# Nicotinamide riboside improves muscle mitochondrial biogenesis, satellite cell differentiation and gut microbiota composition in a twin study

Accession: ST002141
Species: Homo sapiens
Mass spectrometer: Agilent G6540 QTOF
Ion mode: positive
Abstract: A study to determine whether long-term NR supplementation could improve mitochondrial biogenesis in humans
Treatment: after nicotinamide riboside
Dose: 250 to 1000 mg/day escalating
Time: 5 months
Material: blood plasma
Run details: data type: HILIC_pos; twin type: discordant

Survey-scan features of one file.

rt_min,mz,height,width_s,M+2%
0.42,604.384,4.4e4,2,-
0.42,1194.817,1.9e4,3,37
0.43,515.413,1.2e6,2,8
0.43,532.440,1.1e6,2,9
0.43,663.455,8.2e5,2,10
0.43,537.395,5.2e4,2,-
0.43,604.460,4.3e4,2,13
0.43,621.311,3.1e4,2,-
0.43,553.369,2.7e4,2,16
0.43,329.215,1.9e4,2,-
0.43,707.492,1.2e4,2,-
0.43,750.406,1.2e4,2,-
0.43,708.502,9.4e3,2,-
0.43,499.435,9.1e3,2,-
0.43,607.390,8.7e3,2,-
0.43,752.406,6.4e3,2,-
0.43,801.553,4.3e3,2,-
0.43,587.436,3.3e3,4,-
0.43,896.767,2.9e3,2,-
0.43,898.781,2.6e3,2,-
0.44,431.179,4.1e4,2,-
0.44,637.306,3.2e4,2,-
0.44,654.332,3.1e4,2,-
0.44,429.373,2.6e4,2,-
0.44,647.459,2.3e4,3,10
0.44,552.431,1.8e4,2,16
0.44,571.448,1.3e4,2,82
0.44,531.409,1.3e4,2,-
0.44,473.317,9.5e3,2,-
0.44,566.412,6.4e3,2,-
0.44,567.416,5.9e3,3,-
0.44,550.415,5.7e3,3,-
0.44,445.368,4.9e3,2,-
0.44,549.408,4.2e3,2,-
0.44,872.766,3.4e3,2,-
0.44,639.327,3.3e3,6,-
0.44,583.412,3.2e3,2,-
0.45,338.342,2.6e5,2,4
0.45,226.181,2.1e5,2,-
0.45,228.196,2.0e5,2,-
0.45,244.191,8.9e4,2,-
0.45,369.352,3.3e4,2,-
0.45,208.170,3.2e4,2,-
0.45,742.401,2.8e4,2,-
0.45,551.424,2.4e4,2,-
0.45,198.186,2.0e4,4,-
0.45,209.154,1.1e4,2,-
0.45,728.385,1.1e4,2,-
0.45,401.342,9.6e3,2,-
0.45,254.212,9.1e3,2,-
0.45,269.227,9.0e3,2,-
0.45,368.317,8.0e3,2,-
0.45,191.144,7.5e3,2,-
0.45,256.228,7.4e3,3,-
0.45,399.251,6.7e3,3,-
0.45,214.180,5.4e3,4,-
0.45,896.295,5.3e3,2,-
0.45,242.175,5.2e3,2,-
0.45,173.133,5.0e3,2,-
0.45,530.311,5.0e3,2,-
0.45,754.399,4.3e3,2,-
0.45,494.273,3.5e3,2,-
0.45,366.373,3.4e3,2,-
0.45,630.328,2.9e3,3,-
0.46,568.297,3.0e6,2,6
0.46,585.272,7.4e5,2,7
0.46,640.318,1.7e5,2,8
0.46,816.424,9.0e4,2,11
0.46,392.192,7.8e4,2,3
0.46,584.263,7.6e4,4,-
0.46,622.308,5.6e4,3,16
0.46,577.483,5.2e4,3,30
0.46,299.140,5.2e4,2,-
0.46,177.055,2.9e4,2,-
0.46,575.467,2.8e4,2,-
0.46,714.370,2.8e4,2,-
0.46,281.248,2.6e4,2,-
0.46,223.097,2.5e4,3,-
0.46,595.494,2.4e4,2,21
0.46,279.232,1.7e4,3,-
0.46,436.219,1.7e4,2,-
0.46,595.308,1.6e4,2,-
0.46,299.259,1.5e4,2,-
0.46,312.159,1.3e4,3,-
0.46,464.213,1.1e4,2,-
0.46,336.325,1.1e4,3,-
0.46,524.273,1.1e4,2,-
0.46,149.023,1.1e4,3,-
0.46,593.478,1.0e4,3,-
0.46,386.218,8.9e3,2,-
0.46,557.454,7.5e3,3,-
0.46,430.244,7.1e3,2,-
0.46,352.320,6.6e3,2,-
0.46,591.462,6.6e3,2,-
0.46,99.044,6.6e3,2,-
0.46,581.240,6.4e3,2,-
0.46,694.330,6.2e3,2,-
0.46,888.444,6.2e3,2,-
0.46,551.270,6.1e3,2,-
0.46,619.495,6.1e3,3,-
0.46,712.339,6.0e3,2,-
0.46,572.317,5.6e3,3,-
0.46,475.297,4.8e3,4,-
0.46,582.245,4.1e3,2,-
0.46,686.341,4.1e3,2,-
0.46,342.192,3.9e3,2,-
0.46,424.283,3.8e3,2,-
0.46,284.128,3.7e3,3,-
0.46,193.159,3.7e3,3,-
0.46,870.433,3.5e3,2,-
0.46,639.189,3.5e3,2,-
0.46,397.237,3.1e3,2,-
0.46,495.403,2.7e3,2,-
0.46,363.311,2.6e3,4,-
0.46,620.340,2.5e3,3,-
0.47,286.145,1.5e5,2,2
0.47,320.171,1.1e5,2,-
0.47,521.420,1.4e4,3,-
0.47,424.364,1.2e4,3,-
0.47,295.227,1.1e4,3,-
0.47,468.390,1.1e4,3,-
0.47,556.297,9.1e3,2,-
0.47,380.337,9.0e3,2,-
0.47,297.243,7.0e3,4,-
0.47,326.306,7.0e3,2,-
0.47,417.229,6.3e3,2,-
0.47,496.276,5.6e3,2,-
0.47,469.391,5.4e3,5,-
0.47,617.478,5.0e3,3,-
0.47,540.444,5.0e3,4,-
0.47,724.224,4.5e3,2,-
0.47,313.238,4.3e3,2,-
0.47,641.546,4.0e3,2,-
0.47,452.248,3.8e3,2,-
0.47,539.430,3.8e3,2,-
0.47,836.461,3.1e3,2,-
0.47,541.450,3.0e3,3,-
0.47,277.216,2.8e3,3,-
0.48,415.212,1.8e4,2,-
0.48,324.202,1.1e4,2,-
0.48,432.239,1.1e4,2,-
0.48,512.416,9.4e3,2,-
0.48,158.154,7.7e3,6,-
0.48,315.134,7.5e3,4,-
0.48,556.443,6.7e3,3,-
0.48,698.359,5.9e3,2,-
0.48,315.195,4.9e3,2,-
0.48,600.468,4.7e3,3,-
0.48,417.336,4.4e3,2,-
0.48,302.140,3.4e3,2,-
0.49,387.194,7.3e4,2,-
0.49,207.159,2.4e4,2,-
0.49,431.316,2.2e4,2,-
0.49,200.165,1.6e4,2,-
0.49,109.101,1.0e4,4,-
0.49,127.112,5.8e3,2,-
0.49,321.243,4.7e3,3,-
0.49,303.232,3.9e3,3,-
0.49,644.493,3.6e3,3,-
0.49,848.482,3.3e3,2,-
0.49,437.371,3.2e3,4,-
0.49,764.408,2.8e3,2,-
0.50,182.057,2.3e4,2,-
0.50,165.031,1.4e4,2,-
0.50,338.181,1.3e4,2,-
0.50,406.207,5.4e3,2,-
0.50,165.127,4.3e3,4,-
0.50,666.602,4.2e3,2,-
0.50,752.373,2.8e3,5,-
0.51,514.286,1.2e5,2,5
0.51,655.316,2.1e4,2,8
0.51,762.411,8.5e3,3,-
0.51,583.255,7.4e3,2,-
0.51,436.253,6.4e3,2,-
0.51,470.260,5.1e3,2,-
0.51,564.300,4.3e3,2,-
0.51,512.270,4.3e3,6,-
0.51,268.173,2.8e3,2,-
0.52,266.160,4.8e4,2,-
0.52,249.133,3.9e4,2,-
0.52,136.112,5.7e3,12,-
0.52,547.221,4.8e3,2,-
0.52,536.270,3.4e3,2,-
0.53,284.331,6.4e3,2,-
0.53,111.117,5.2e3,3,-
0.53,301.118,4.0e3,4,-
0.53,336.314,3.1e3,4,-
0.53,530.282,2.5e3,6,-
0.54,357.279,2.5e4,2,-
0.54,410.327,1.2e4,2,-
0.54,211.144,9.0e3,3,-
0.54,396.222,7.1e3,2,-
0.54,223.116,6.8e3,2,-
0.54,240.144,6.2e3,2,-
0.54,796.398,2.8e3,5,38
0.54,475.219,2.7e3,2,-
0.54,1028.525,2.5e3,4,-
0.55,195.088,3.5e4,2,-
0.55,363.217,2.5e4,2,-
0.55,289.119,7.1e3,2,-
0.55,193.144,3.0e3,2,-
0.55,257.222,2.9e3,2,-
0.56,198.053,8.1e4,2,-
0.56,181.026,4.8e4,2,-
0.56,225.064,1.4e4,2,-
0.56,197.129,1.0e4,2,-
0.56,370.208,7.8e3,2,-
0.57,595.348,2.0e4,2,16
0.57,593.333,1.7e4,2,-
0.57,202.086,2.9e3,2,-
0.58,271.205,2.5e4,2,-
0.58,294.110,5.4e3,2,-
0.58,442.161,4.4e3,2,-
0.59,114.091,2.2e6,2,-
0.59,227.176,2.3e5,2,-
0.59,79.054,5.3e3,2,-
0.59,69.070,4.9e3,2,-
0.59,273.221,4.8e3,2,-
0.59,96.080,4.2e3,2,-
0.59,478.197,3.1e3,2,-
0.60,583.255,2.3e4,2,-
0.60,210.222,5.5e3,2,-
0.60,220.146,4.7e3,2,-
0.60,615.244,4.1e3,2,-
0.60,776.538,3.9e3,4,-
0.60,582.248,2.7e3,2,-
0.61,430.388,1.9e4,2,-
0.61,333.145,1.4e4,4,-
0.61,132.102,2.9e3,4,-
0.62,402.358,3.8e4,2,-
0.62,428.373,1.9e4,3,-
0.62,284.171,1.4e4,2,-
0.62,267.144,1.2e4,2,-
0.63,177.102,2.0e5,2,-
0.63,460.275,2.1e4,2,-
0.63,134.060,9.1e3,2,-
0.64,665.245,2.3e4,3,9
0.64,584.262,2.3e4,4,-
0.64,144.102,1.3e4,2,-
0.64,166.159,1.1e4,2,-
0.64,144.174,9.1e3,2,-
0.64,586.273,6.7e3,2,-
0.64,184.206,3.7e3,2,-
0.64,902.699,3.0e3,2,-
0.65,100.076,3.6e4,2,-
0.65,874.667,8.7e3,2,-
0.65,878.568,8.3e3,2,-
0.65,228.232,8.1e3,3,-
0.65,876.683,8.0e3,2,-
0.65,872.651,7.0e3,2,-
0.65,169.098,6.4e3,2,-
0.65,181.072,6.1e3,4,-
0.65,878.697,4.6e3,2,-
0.66,818.607,1.9e5,2,-
0.66,790.576,1.4e5,2,-
0.66,854.570,6.8e4,2,-
0.66,856.584,4.0e4,2,-
0.66,816.591,3.7e4,2,-
0.66,858.598,1.8e4,2,-
0.66,846.636,1.7e4,3,-
0.66,860.615,1.6e4,2,-
0.66,850.667,1.3e4,2,19
0.66,862.630,1.2e4,2,-
0.66,852.554,9.9e3,2,-
0.66,844.620,8.7e3,2,-
0.66,880.583,6.2e3,2,-
0.67,810.602,1.2e6,2,25
0.67,834.603,9.4e5,2,-
0.67,794.607,4.6e5,2,-
0.67,766.577,3.8e5,2,-
0.67,832.587,3.8e5,2,-
0.67,792.592,3.0e5,2,-
0.67,768.590,2.7e5,2,-
0.67,830.571,1.1e5,2,-
0.67,130.159,4.6e4,2,-
0.67,765.563,2.5e4,2,-
0.67,828.553,1.2e4,2,-
0.68,806.571,3.1e6,2,-
0.68,808.585,1.6e6,2,-
0.68,1590.149,1.7e5,2,77
0.68,804.555,1.0e5,2,-
0.68,1576.165,2.0e4,2,-
0.68,1550.150,1.3e4,2,-
0.68,740.558,3.3e3,2,-
0.69,782.571,2.8e6,2,-
0.69,784.585,1.9e6,3,-
0.69,786.601,1.2e6,3,14
0.69,780.556,7.5e5,2,-
0.69,1564.134,1.5e5,2,-
0.69,742.574,4.1e4,2,-
0.69,778.540,2.5e4,2,-
0.69,426.358,1.8e4,4,-
0.69,1553.159,7.2e3,2,-
0.69,1526.137,6.8e3,3,-
0.69,125.000,5.7e3,3,-
0.69,1580.164,4.6e3,3,-
0.69,1525.132,3.9e3,3,-
0.69,428.373,3.7e3,2,-
0.69,1582.169,2.5e3,3,-
0.70,758.571,6.4e6,2,-
0.70,756.555,3.8e5,2,-
0.70,1516.135,3.5e5,2,80
0.70,732.555,2.4e5,3,19
0.70,1540.133,2.0e5,2,-
0.70,1538.117,5.7e4,2,-
0.70,1514.116,4.3e4,2,-
0.70,184.074,3.0e4,3,-
0.70,746.574,2.9e4,2,-
0.70,1490.114,2.9e4,2,53
0.70,773.589,2.9e4,2,-
0.70,400.342,1.5e4,2,-
0.70,1488.099,1.2e4,2,-
0.70,1512.101,8.0e3,2,-
0.70,1531.151,7.3e3,2,-
0.70,718.570,6.4e3,3,-
0.70,775.599,5.9e3,2,-
0.70,1558.162,3.2e3,3,-
0.70,1500.127,2.8e3,2,-
0.70,716.556,2.7e3,4,-
0.71,730.539,1.2e5,2,-
0.71,185.129,4.6e4,2,-
0.71,706.537,3.3e4,2,10
0.71,195.123,3.3e4,4,-
0.71,704.522,1.8e4,2,-
0.71,372.310,1.4e4,2,-
0.71,398.326,7.0e3,2,-
0.71,728.524,6.7e3,4,-
0.71,720.556,6.1e3,2,-
0.71,212.149,4.8e3,4,-
0.71,394.295,4.5e3,4,-
0.71,1464.096,4.2e3,3,-
0.71,396.309,2.9e3,2,-
0.71,126.091,2.6e3,2,-
0.72,370.295,4.9e4,2,-
0.72,1342.833,3.8e4,2,59
0.72,356.280,2.4e4,3,-
0.72,750.543,1.6e4,2,-
0.72,358.295,1.3e4,2,-
0.72,724.527,1.2e4,2,-
0.72,1366.830,1.0e4,2,93
0.72,151.097,9.4e3,3,-
0.72,752.552,7.5e3,4,-
0.72,392.279,7.4e3,2,-
0.72,122.096,5.8e3,14,-
0.72,316.212,5.5e3,2,-
0.72,722.512,5.4e3,2,-
0.72,168.124,4.7e3,2,-
0.72,1390.830,4.5e3,2,87
0.72,679.510,3.8e3,3,-
0.72,1509.105,3.3e3,2,71
0.72,570.309,3.0e3,2,-
0.72,1364.816,2.8e3,2,-
0.72,1482.088,2.6e3,2,-
0.73,585.271,8.9e4,2,8
0.73,368.280,3.1e4,2,-
0.73,764.525,2.4e4,2,-
0.73,184.170,2.3e4,2,-
0.73,128.107,3.5e3,2,-
0.73,583.254,3.3e3,2,-
0.73,581.240,2.8e3,2,-
0.74,344.280,4.9e4,2,-
0.74,774.570,1.7e4,2,96
0.74,366.265,9.3e3,3,-
0.74,740.524,9.2e3,3,-
0.74,330.264,8.0e3,3,-
0.74,624.322,2.8e3,2,-
0.74,172.134,2.6e3,2,-
0.74,207.051,2.6e3,2,-
0.74,1523.093,2.5e3,2,-
0.75,342.265,6.3e4,2,-
0.75,114.091,9.9e3,8,-
0.75,136.112,4.2e3,4,-
0.75,424.354,2.7e3,2,-
0.76,193.098,3.2e4,3,-
0.76,138.128,5.5e3,3,-
0.77,340.251,8.4e3,4,-
0.79,310.311,4.4e3,37,-
0.80,328.248,3.2e4,3,12
0.80,424.363,2.7e3,37,-
0.81,316.249,9.1e4,4,2
0.82,153.066,8.0e4,4,-
0.82,140.144,1.8e4,4,-
0.82,682.365,3.4e3,3,-
0.82,490.351,3.0e3,3,-
0.83,146.081,5.6e3,3,-
0.83,338.233,4.9e3,5,-
0.83,764.528,4.2e3,6,-
0.83,482.405,3.9e3,46,-
0.84,314.233,6.1e4,4,-
0.84,136.040,5.3e3,3,-
0.85,174.149,5.7e4,3,2
0.85,284.171,2.0e4,2,-
0.85,267.144,9.9e3,3,-
0.85,183.113,6.2e3,3,-
0.86,302.232,1.8e4,4,8
0.86,144.982,8.3e3,18,-
0.86,190.144,5.3e3,3,-
0.86,130.159,3.8e3,13,-
0.86,198.128,3.3e3,15,-
0.86,339.345,2.8e3,34,-
